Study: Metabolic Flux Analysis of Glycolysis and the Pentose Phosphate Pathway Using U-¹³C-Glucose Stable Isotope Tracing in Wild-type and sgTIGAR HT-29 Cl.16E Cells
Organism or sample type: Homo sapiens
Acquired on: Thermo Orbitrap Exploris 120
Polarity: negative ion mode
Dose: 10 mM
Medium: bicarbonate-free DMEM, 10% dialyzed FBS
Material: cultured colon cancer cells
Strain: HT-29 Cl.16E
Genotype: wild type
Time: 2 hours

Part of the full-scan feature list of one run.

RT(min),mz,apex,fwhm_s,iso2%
0.38,753.296,4.4e5,1,-
0.38,393.172,4.1e5,2,-
0.38,421.203,4.1e5,2,-
0.38,385.236,3.8e5,1,-
0.38,277.181,3.7e5,5,-
0.38,298.072,3.7e5,2,-
0.38,136.892,3.5e5,2,-
0.38,331.264,3.4e5,2,-
0.38,477.028,3.2e5,2,-
0.38,353.306,3.0e5,3,-
0.38,75.811,2.9e5,2,-
0.38,134.047,2.6e5,2,-
0.38,842.592,1.3e6,5,-
0.38,533.455,1.3e6,2,-
0.38,561.486,1.2e6,2,-
0.38,347.203,1.2e6,2,-
0.38,289.087,1.2e6,2,-
0.38,691.211,1.2e6,2,-
0.38,75.700,1.1e6,2,-
0.38,302.221,9.1e5,3,-
0.38,692.214,8.8e5,1,-
0.38,309.174,7.9e5,2,-
0.38,559.471,7.3e5,2,-
0.38,341.270,7.2e5,3,-
0.38,472.056,6.7e5,2,-
0.38,693.208,6.5e5,2,-
0.38,679.281,6.4e5,2,-
0.38,419.239,5.9e5,3,-
0.38,75.922,5.6e5,2,-
0.38,731.294,4.7e5,2,-
0.38,711.307,3.7e5,2,-
0.38,848.583,3.6e5,3,-
0.38,269.768,3.6e5,2,-
0.38,852.612,3.2e5,3,-
0.39,201.071,1.3e6,3,-
0.39,157.024,1.2e6,1,-
0.39,667.281,5.4e5,2,-
0.39,819.551,5.1e5,5,-
0.39,187.098,4.9e5,3,-
0.39,270.135,4.7e5,1,-
